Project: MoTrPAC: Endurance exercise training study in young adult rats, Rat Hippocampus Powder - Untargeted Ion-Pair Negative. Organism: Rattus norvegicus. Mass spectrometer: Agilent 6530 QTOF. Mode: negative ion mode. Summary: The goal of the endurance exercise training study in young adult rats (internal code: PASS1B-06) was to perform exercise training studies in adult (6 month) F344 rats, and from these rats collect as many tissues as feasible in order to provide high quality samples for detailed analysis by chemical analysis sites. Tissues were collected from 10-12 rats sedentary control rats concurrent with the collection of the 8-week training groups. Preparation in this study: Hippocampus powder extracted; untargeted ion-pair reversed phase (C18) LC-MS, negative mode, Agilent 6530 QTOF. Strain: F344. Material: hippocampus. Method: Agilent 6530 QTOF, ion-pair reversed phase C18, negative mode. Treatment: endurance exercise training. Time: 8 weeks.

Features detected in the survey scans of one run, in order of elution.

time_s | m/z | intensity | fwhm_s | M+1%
866 | 485.267 | 1.1e3 | 7 | -
867 | 572.297 | 4.2e3 | 7 | 40
867 | 801.966 | 2.6e3 | 4 | -
867 | 467.278 | 2.3e3 | 6 | -
867 | 379.148 | 2.2e3 | 10 | 39
867 | 1122.024 | 2.0e3 | 8 | -
867 | 1123.001 | 2.0e3 | 10 | -
867 | 1174.027 | 1.9e3 | 15 | -
867 | 498.286 | 1.8e3 | 11 | -
867 | 1127.132 | 1.7e3 | 7 | -
867 | 299.146 | 1.7e3 | 4 | -
867 | 1074.015 | 1.7e3 | 7 | 90
867 | 1140.015 | 1.6e3 | 7 | -
867 | 1078.016 | 1.6e3 | 20 | -
867 | 1177.017 | 1.5e3 | 10 | 113
867 | 1155.014 | 1.5e3 | 7 | -
867 | 1032.019 | 1.4e3 | 7 | -
867 | 952.015 | 1.3e3 | 14 | -
867 | 994.012 | 1.2e3 | 15 | -
867 | 1095.017 | 1.1e3 | 9 | -
867 | 893.989 | 1.1e3 | 7 | -
867 | 1013.008 | 1.1e3 | 7 | -
868 | 872.008 | 2.2e3 | 6 | -
868 | 1194.030 | 2.0e3 | 10 | -
868 | 1116.021 | 1.9e3 | 7 | 79
868 | 130.944 | 1.9e3 | 30 | -
868 | 1120.025 | 1.9e3 | 6 | -
868 | 1192.028 | 1.8e3 | 10 | -
868 | 1183.023 | 1.8e3 | 8 | -
868 | 1034.014 | 1.7e3 | 11 | 68
868 | 1055.009 | 1.7e3 | 7 | -
868 | 1186.030 | 1.6e3 | 10 | -
868 | 1010.021 | 1.6e3 | 15 | -
868 | 1136.037 | 1.6e3 | 21 | -
868 | 1176.028 | 1.5e3 | 18 | -
868 | 1166.032 | 1.5e3 | 6 | 99
868 | 1188.032 | 1.5e3 | 22 | -
868 | 586.317 | 1.5e3 | 11 | -
868 | 1044.016 | 1.4e3 | 8 | -
868 | 1181.021 | 1.4e3 | 8 | -
868 | 1016.018 | 1.3e3 | 7 | -
868 | 1004.008 | 1.3e3 | 4 | -
868 | 1020.013 | 1.3e3 | 8 | 76
868 | 972.027 | 1.2e3 | 14 | -
868 | 1099.019 | 1.2e3 | 10 | -
868 | 1007.006 | 1.2e3 | 10 | -
868 | 868.041 | 1.2e3 | 6 | 72
868 | 1031.012 | 1.1e3 | 9 | -
868 | 465.298 | 1.1e3 | 10 | -
868 | 968.020 | 9.0e2 | 9 | -
869 | 911.744 | 2.9e3 | 10 | -
869 | 1166.667 | 2.5e3 | 10 | -
869 | 1038.003 | 2.4e3 | 10 | 60
869 | 544.267 | 2.3e3 | 7 | -
869 | 656.818 | 2.1e3 | 9 | -
869 | 1158.021 | 1.8e3 | 7 | -
869 | 1082.028 | 1.7e3 | 17 | -
869 | 953.018 | 1.7e3 | 12 | -
869 | 316.914 | 1.7e3 | 7 | -
869 | 1100.032 | 1.7e3 | 17 | -
869 | 1070.021 | 1.7e3 | 19 | 53
869 | 1156.034 | 1.6e3 | 15 | -
869 | 1108.020 | 1.5e3 | 7 | -
869 | 962.011 | 1.5e3 | 20 | 60
869 | 1153.008 | 1.4e3 | 11 | -
869 | 1002.022 | 1.3e3 | 15 | -
869 | 1012.024 | 1.3e3 | 7 | -
869 | 1024.999 | 1.3e3 | 11 | -
869 | 1000.027 | 1.3e3 | 8 | -
869 | 1015.010 | 1.2e3 | 12 | -
869 | 1097.019 | 1.1e3 | 11 | -
869 | 1011.009 | 1.1e3 | 10 | -
869 | 928.026 | 1.0e3 | 10 | -
869 | 958.012 | 1.0e3 | 12 | -
869 | 971.008 | 9.6e2 | 15 | -
869 | 1019.001 | 9.5e2 | 7 | -
869 | 992.999 | 9.3e2 | 21 | -
869 | 909.997 | 9.0e2 | 7 | -
869 | 978.996 | 9.0e2 | 7 | -
870 | 1138.059 | 1.3e3 | 6 | -
870 | 1111.038 | 1.2e3 | 13 | -
870 | 1153.044 | 1.2e3 | 12 | -
870 | 495.323 | 1.2e3 | 9 | -
870 | 1035.037 | 1.1e3 | 9 | -
870 | 1119.033 | 1.1e3 | 5 | -
870 | 932.018 | 9.5e2 | 14 | -
871 | 911.765 | 4.0e3 | 6 | -
871 | 1081.717 | 3.9e3 | 5 | -
871 | 826.786 | 3.4e3 | 8 | -
871 | 573.315 | 2.3e3 | 19 | -
871 | 1038.027 | 2.2e3 | 6 | 63
871 | 1060.036 | 2.1e3 | 13 | -
871 | 1144.044 | 1.8e3 | 15 | -
871 | 1120.041 | 1.6e3 | 12 | 63
871 | 1124.043 | 1.6e3 | 11 | 91
871 | 1176.051 | 1.6e3 | 16 | -
871 | 1181.045 | 1.5e3 | 8 | 97
871 | 953.039 | 1.5e3 | 9 | -
871 | 316.920 | 1.5e3 | 11 | -
871 | 1062.031 | 1.5e3 | 14 | -
871 | 1179.035 | 1.4e3 | 14 | -
871 | 472.003 | 1.4e3 | 13 | -
871 | 1085.019 | 1.3e3 | 6 | -
871 | 486.876 | 1.3e3 | 6 | -
871 | 964.024 | 1.3e3 | 13 | -
871 | 1026.029 | 1.2e3 | 15 | -
871 | 998.030 | 1.2e3 | 9 | -
871 | 934.025 | 9.6e2 | 11 | -
871 | 938.028 | 9.6e2 | 7 | -
872 | 996.718 | 2.8e3 | 10 | -
872 | 1107.023 | 1.2e3 | 7 | -
873 | 663.311 | 2.3e3 | 7 | -
873 | 401.898 | 2.1e3 | 11 | -
873 | 685.282 | 2.1e3 | 6 | -
873 | 886.039 | 2.1e3 | 6 | -
873 | 467.289 | 1.9e3 | 5 | -
873 | 231.943 | 1.6e3 | 21 | -
873 | 1064.035 | 1.5e3 | 12 | -
873 | 1066.043 | 1.5e3 | 4 | -
873 | 985.009 | 1.4e3 | 17 | -
873 | 388.245 | 1.4e3 | 7 | -
873 | 1052.044 | 1.4e3 | 9 | -
873 | 1107.037 | 1.4e3 | 9 | -
873 | 1014.041 | 1.3e3 | 7 | -
873 | 1068.039 | 1.3e3 | 9 | -
873 | 1156.054 | 1.3e3 | 9 | 114
873 | 1103.037 | 1.3e3 | 15 | -
873 | 1004.018 | 1.2e3 | 5 | -
873 | 956.006 | 1.1e3 | 19 | -
873 | 868.063 | 1.1e3 | 6 | -
873 | 1043.040 | 1.0e3 | 7 | -
873 | 997.032 | 1.0e3 | 13 | -
873 | 783.416 | 9.9e2 | 6 | -
873 | 1023.039 | 9.1e2 | 19 | -
873 | 801.262 | 9.0e2 | 6 | -
874 | 572.312 | 4.3e3 | 19 | -
874 | 489.365 | 2.5e3 | 21 | -
874 | 1098.046 | 1.7e3 | 10 | -
874 | 739.393 | 1.6e3 | 5 | -
874 | 1162.027 | 1.6e3 | 11 | 80
874 | 390.313 | 1.6e3 | 19 | -
874 | 1184.050 | 1.4e3 | 7 | -
874 | 1159.038 | 1.4e3 | 9 | -
874 | 1150.052 | 1.3e3 | 15 | -
874 | 1044.032 | 1.2e3 | 11 | -
874 | 1192.050 | 1.2e3 | 17 | -
874 | 485.279 | 1.1e3 | 17 | -
874 | 1121.038 | 1.0e3 | 12 | -
874 | 1021.027 | 1.0e3 | 11 | -
874 | 1069.028 | 9.8e2 | 13 | -
874 | 1075.044 | 9.2e2 | 9 | -
875 | 1040.036 | 1.7e3 | 18 | -
875 | 1142.040 | 1.4e3 | 15 | -
875 | 1166.046 | 1.3e3 | 13 | -
875 | 907.013 | 1.3e3 | 14 | 78
875 | 1146.036 | 1.3e3 | 18 | -
875 | 1050.038 | 1.2e3 | 6 | -
875 | 1149.027 | 1.1e3 | 10 | -
875 | 574.306 | 1.1e3 | 9 | -
876 | 1075.971 | 3.4e3 | 9 | 32
876 | 1070.211 | 2.5e3 | 9 | -
876 | 1160.946 | 2.5e3 | 10 | -
876 | 1046.022 | 1.6e3 | 12 | -
876 | 1186.057 | 1.6e3 | 19 | -
876 | 1188.052 | 1.6e3 | 11 | -
876 | 1170.036 | 1.3e3 | 14 | -
876 | 1032.033 | 1.3e3 | 12 | -
876 | 512.310 | 1.3e3 | 15 | -
876 | 1106.028 | 1.2e3 | 11 | -
876 | 988.018 | 1.2e3 | 11 | -
876 | 1073.023 | 1.0e3 | 21 | -
876 | 976.022 | 9.7e2 | 12 | -
877 | 990.993 | 4.2e3 | 13 | 37
877 | 824.557 | 2.2e3 | 6 | -
877 | 518.270 | 2.1e3 | 6 | -
877 | 982.023 | 1.7e3 | 22 | -
877 | 478.150 | 1.7e3 | 10 | -
877 | 767.449 | 1.6e3 | 7 | 48
877 | 1116.033 | 1.4e3 | 16 | -
877 | 688.226 | 1.2e3 | 7 | -
877 | 551.322 | 1.2e3 | 17 | -
877 | 1024.026 | 1.2e3 | 24 | 67
877 | 132.923 | 1.2e3 | 30 | -
877 | 607.379 | 1.1e3 | 9 | -
877 | 571.328 | 1.1e3 | 9 | -
877 | 1130.028 | 1.0e3 | 17 | -
877 | 996.019 | 9.5e2 | 14 | -
877 | 1083.031 | 9.2e2 | 9 | -
878 | 227.202 | 3.0e3 | 7 | -
878 | 985.235 | 2.8e3 | 9 | 50
878 | 745.473 | 2.5e3 | 7 | 52
878 | 505.345 | 2.1e3 | 5 | -
878 | 900.055 | 1.9e3 | 6 | -
878 | 1155.188 | 1.8e3 | 9 | 45
878 | 754.523 | 1.4e3 | 6 | -
878 | 374.165 | 1.2e3 | 8 | -
878 | 937.410 | 9.6e2 | 5 | -
879 | 730.303 | 4.1e3 | 9 | 43
879 | 496.311 | 3.9e3 | 18 | -
879 | 1071.214 | 1.3e3 | 8 | -
879 | 1162.037 | 1.3e3 | 14 | -
879 | 527.324 | 1.1e3 | 6 | -
879 | 776.508 | 1.1e3 | 5 | -
879 | 475.335 | 1.1e3 | 17 | -
879 | 601.427 | 9.3e2 | 8 | -
879 | 752.497 | 9.1e2 | 4 | -
880 | 900.259 | 3.9e3 | 9 | 45
880 | 557.428 | 3.4e3 | 8 | -
880 | 475.175 | 2.4e3 | 11 | -
880 | 902.426 | 2.1e3 | 12 | 47
880 | 737.060 | 2.0e3 | 10 | -
880 | 353.200 | 1.6e3 | 7 | -
880 | 563.128 | 1.6e3 | 7 | -
880 | 825.557 | 1.6e3 | 6 | -
880 | 554.454 | 1.5e3 | 7 | -
880 | 560.152 | 1.4e3 | 9 | -
880 | 1064.461 | 1.4e3 | 6 | 48
880 | 565.333 | 1.4e3 | 11 | -
880 | 1102.023 | 1.3e3 | 7 | -
880 | 1169.038 | 1.3e3 | 11 | -
880 | 1191.041 | 1.1e3 | 7 | -
880 | 1175.025 | 1.0e3 | 10 | -
880 | 1029.028 | 1.0e3 | 8 | -
880 | 881.448 | 9.6e2 | 7 | -
880 | 824.607 | 9.3e2 | 8 | -
881 | 734.412 | 2.8e3 | 6 | 55
881 | 586.327 | 1.6e3 | 22 | -
881 | 632.278 | 1.3e3 | 35 | -
882 | 728.267 | 2.6e3 | 7 | -
882 | 397.227 | 2.2e3 | 5 | -
882 | 497.314 | 1.8e3 | 20 | -
882 | 112.986 | 1.3e3 | 6 | -
882 | 725.288 | 1.2e3 | 6 | -
882 | 542.310 | 9.7e2 | 12 | -
882 | 898.222 | 9.4e2 | 4 | -
883 | 1038.424 | 3.2e3 | 9 | 63
883 | 1123.400 | 2.2e3 | 9 | 63
883 | 731.622 | 2.1e3 | 21 | -
883 | 493.337 | 1.4e3 | 41 | -
883 | 813.244 | 1.3e3 | 4 | -
884 | 868.273 | 2.1e3 | 5 | 54
884 | 865.298 | 1.9e3 | 5 | -
884 | 823.615 | 1.7e3 | 18 | -
884 | 529.293 | 1.4e3 | 7 | -
884 | 914.074 | 1.3e3 | 4 | -
884 | 882.615 | 1.1e3 | 19 | -
884 | 580.340 | 8.8e2 | 4 | -
885 | 1129.154 | 4.2e3 | 8 | 36
885 | 783.294 | 3.9e3 | 7 | 58
885 | 570.329 | 3.1e3 | 17 | -
885 | 880.445 | 1.7e3 | 10 | -
885 | 1181.505 | 1.4e3 | 5 | -
885 | 441.253 | 1.3e3 | 4 | -
885 | 924.407 | 1.0e3 | 6 | -
885 | 788.614 | 1.0e3 | 21 | -
885 | 950.276 | 1.0e3 | 4 | -
885 | 1166.031 | 9.0e2 | 11 | -
886 | 845.182 | 3.6e3 | 6 | -
886 | 930.158 | 3.0e3 | 6 | -
886 | 522.304 | 2.7e3 | 9 | 48
886 | 1137.541 | 2.6e3 | 5 | 52
886 | 667.625 | 2.2e3 | 10 | -
886 | 1015.136 | 2.0e3 | 7 | -
886 | 672.255 | 1.9e3 | 8 | -
886 | 1100.111 | 1.5e3 | 13 | -
886 | 491.321 | 1.3e3 | 25 | -
886 | 558.296 | 1.2e3 | 19 | -
886 | 1062.014 | 1.1e3 | 12 | -
887 | 640.254 | 3.9e3 | 6 | 41
887 | 730.619 | 3.5e3 | 21 | -
887 | 725.229 | 2.3e3 | 4 | -
887 | 894.457 | 2.2e3 | 6 | 57
887 | 967.464 | 2.1e3 | 8 | 72
887 | 945.482 | 1.9e3 | 9 | 73
887 | 637.275 | 1.9e3 | 7 | -
887 | 1052.439 | 1.6e3 | 8 | -
887 | 253.216 | 1.6e3 | 9 | -
887 | 727.643 | 1.5e3 | 18 | -
887 | 1137.416 | 1.3e3 | 6 | -
887 | 456.332 | 1.2e3 | 7 | -
887 | 994.026 | 1.2e3 | 17 | -
887 | 1172.023 | 1.1e3 | 6 | -
887 | 659.343 | 1.1e3 | 8 | -
889 | 410.236 | 3.2e3 | 6 | -
889 | 822.610 | 2.4e3 | 15 | -
889 | 616.251 | 2.2e3 | 7 | -
889 | 916.441 | 1.9e3 | 7 | -
889 | 571.334 | 1.6e3 | 5 | -
889 | 701.227 | 1.4e3 | 6 | -
889 | 666.095 | 1.4e3 | 9 | -
889 | 957.429 | 1.3e3 | 5 | -
889 | 881.459 | 1.3e3 | 6 | -
889 | 714.298 | 1.3e3 | 5 | -
889 | 541.311 | 1.2e3 | 5 | -
889 | 857.462 | 1.0e3 | 5 | -
889 | 939.429 | 1.0e3 | 7 | -
890 | 507.273 | 3.7e3 | 5 | -
890 | 850.468 | 3.7e3 | 5 | 55
890 | 694.234 | 3.2e3 | 5 | 47
890 | 494.331 | 3.1e3 | 21 | -
890 | 779.210 | 3.1e3 | 5 | -
890 | 920.026 | 2.5e3 | 6 | -
890 | 651.376 | 2.4e3 | 5 | -
890 | 864.188 | 2.4e3 | 5 | -
890 | 949.163 | 1.9e3 | 5 | -
890 | 533.287 | 1.9e3 | 9 | -
890 | 872.452 | 1.7e3 | 5 | -
890 | 492.165 | 1.6e3 | 5 | -
890 | 688.285 | 1.5e3 | 6 | -
890 | 691.257 | 1.5e3 | 5 | -
890 | 668.627 | 1.3e3 | 15 | -
890 | 738.279 | 1.3e3 | 6 | -
890 | 728.645 | 1.3e3 | 21 | -
890 | 732.622 | 1.2e3 | 10 | -
890 | 663.296 | 1.2e3 | 5 | -
890 | 1034.141 | 1.1e3 | 5 | -
890 | 637.359 | 1.1e3 | 12 | -
890 | 1006.014 | 1.0e3 | 11 | -
890 | 592.304 | 1.0e3 | 5 | -
890 | 836.050 | 1.0e3 | 5 | -
891 | 557.385 | 3.5e3 | 5 | -
891 | 494.297 | 3.0e3 | 50 | 40
891 | 673.356 | 2.7e3 | 5 | -
891 | 571.290 | 2.6e3 | 5 | -
891 | 848.449 | 1.4e3 | 5 | -
891 | 542.301 | 1.2e3 | 7 | -
891 | 581.119 | 1.2e3 | 6 | -
891 | 592.257 | 1.1e3 | 11 | -
892 | 604.353 | 1.3e3 | 8 | -
894 | 489.154 | 1.5e3 | 5 | -
894 | 467.275 | 1.5e3 | 4 | -
894 | 412.133 | 1.2e3 | 4 | -
894 | 435.179 | 1.1e3 | 4 | -
894 | 728.540 | 1.1e3 | 8 | -
894 | 823.553 | 1.1e3 | 7 | -
894 | 1079.248 | 9.9e2 | 5 | -
894 | 618.254 | 9.6e2 | 8 | -
894 | 600.262 | 9.4e2 | 4 | -
894 | 852.517 | 8.9e2 | 4 | -
895 | 949.095 | 3.5e3 | 7 | 32
895 | 1071.467 | 3.3e3 | 5 | 61
895 | 980.946 | 3.3e3 | 8 | -
895 | 957.358 | 2.8e3 | 5 | 53
895 | 1034.065 | 2.6e3 | 8 | 49
895 | 994.280 | 2.5e3 | 6 | 46
895 | 411.135 | 2.2e3 | 6 | -
895 | 1119.035 | 2.0e3 | 7 | 27
895 | 1042.329 | 1.9e3 | 5 | 64
895 | 1127.299 | 1.6e3 | 5 | -
895 | 1139.103 | 1.1e3 | 7 | -
895 | 646.279 | 9.4e2 | 7 | -
895 | 770.232 | 9.3e2 | 7 | -
896 | 59.010 | 4.0e3 | 8 | -
896 | 688.234 | 3.6e3 | 5 | -
896 | 983.922 | 3.0e3 | 8 | 31
896 | 1156.435 | 2.7e3 | 4 | 52
896 | 552.236 | 2.4e3 | 5 | 44
896 | 1176.500 | 2.4e3 | 4 | 51
896 | 826.408 | 2.3e3 | 6 | 64
896 | 484.240 | 2.3e3 | 7 | -
896 | 708.297 | 2.2e3 | 7 | 46
896 | 799.217 | 2.0e3 | 7 | -
896 | 969.159 | 1.5e3 | 10 | -
896 | 977.422 | 1.4e3 | 5 | 72
896 | 836.392 | 1.3e3 | 6 | -
896 | 303.209 | 1.2e3 | 6 | -
896 | 773.206 | 9.2e2 | 6 | -
897 | 809.540 | 3.1e3 | 8 | -
897 | 711.271 | 2.4e3 | 6 | 45
897 | 664.238 | 1.5e3 | 5 | -
897 | 1132.440 | 1.3e3 | 6 | 69
897 | 848.388 | 1.3e3 | 7 | -
897 | 446.254 | 1.2e3 | 5 | -
897 | 491.286 | 9.7e2 | 6 | -
897 | 858.178 | 9.6e2 | 4 | -
897 | 528.436 | 9.5e2 | 7 | -
898 | 868.454 | 4.1e3 | 5 | 49
898 | 755.154 | 4.0e3 | 6 | 43
898 | 1152.502 | 3.5e3 | 5 | 64
898 | 1052.259 | 3.3e3 | 6 | 59
898 | 884.188 | 2.7e3 | 8 | 32
898 | 389.280 | 2.6e3 | 8 | -
898 | 1047.468 | 2.1e3 | 5 | 52
898 | 1172.564 | 2.0e3 | 5 | -
898 | 953.424 | 1.7e3 | 6 | 57
898 | 667.209 | 1.5e3 | 6 | -
898 | 475.293 | 1.5e3 | 7 | -
898 | 1180.008 | 1.2e3 | 9 | -
898 | 1038.390 | 9.4e2 | 7 | -
899 | 496.277 | 3.2e3 | 8 | -
899 | 656.219 | 2.9e3 | 5 | -
899 | 1115.102 | 2.7e3 | 4 | -
899 | 840.126 | 2.7e3 | 6 | 48
899 | 1148.567 | 2.7e3 | 4 | 89
899 | 925.098 | 2.5e3 | 5 | -
899 | 1128.506 | 2.5e3 | 5 | 68
899 | 470.227 | 2.3e3 | 8 | -
899 | 497.278 | 1.9e3 | 10 | -
899 | 1095.038 | 1.4e3 | 5 | -
899 | 1001.488 | 1.4e3 | 4 | -
